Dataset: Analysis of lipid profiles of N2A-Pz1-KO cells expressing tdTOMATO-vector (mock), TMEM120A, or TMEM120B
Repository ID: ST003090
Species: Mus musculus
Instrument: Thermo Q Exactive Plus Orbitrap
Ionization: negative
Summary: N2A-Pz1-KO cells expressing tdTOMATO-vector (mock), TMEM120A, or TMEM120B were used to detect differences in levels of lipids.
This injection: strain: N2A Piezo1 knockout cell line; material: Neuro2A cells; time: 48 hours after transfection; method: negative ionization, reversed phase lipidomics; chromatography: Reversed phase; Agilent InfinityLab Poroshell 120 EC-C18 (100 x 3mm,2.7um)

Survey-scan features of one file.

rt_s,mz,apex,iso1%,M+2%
1117,255.226,7.3e4,-,-
1120,410.162,7.0e4,-,-
1125,283.256,7.2e4,-,-
1126,286.039,1.4e5,-,-
1127,204.036,4.5e5,-,-
1127,239.129,8.2e4,-,-
1136,286.039,1.1e5,-,-
1137,405.010,8.3e4,-,-
1137,255.226,6.4e4,-,-
1140,239.129,8.9e4,-,-
1143,255.240,6.1e4,-,-
1147,347.151,1.3e5,-,-
1148,405.301,6.2e4,-,-
1152,407.187,1.6e5,-,-
1154,286.039,1.3e5,-,-
1160,239.096,6.0e4,-,-
1166,239.129,1.0e5,-,-
1167,366.271,1.9e5,-,-
1169,239.129,8.8e4,-,-
1172,260.991,1.1e5,-,-
1173,286.039,1.3e5,-,-
1180,286.039,1.4e5,-,-
1188,420.242,6.9e4,-,-
1189,239.129,8.0e4,-,-
1189,283.256,6.3e4,-,-
1190,370.013,2.0e5,-,-
1196,239.129,7.9e4,-,-
1199,255.226,6.3e4,-,-
1202,432.029,7.1e4,-,-
1204,345.969,8.7e4,-,-
1206,286.039,1.3e5,-,-
1206,239.129,8.2e4,-,-
1208,257.240,1.2e5,-,-
1208,705.922,6.7e4,-,-
1209,429.055,2.1e5,-,-
1213,392.975,6.3e4,-,-
1215,365.956,1.1e5,-,-
1215,344.991,8.1e4,-,-
1221,283.256,6.5e4,-,-
1222,255.226,6.1e4,-,-
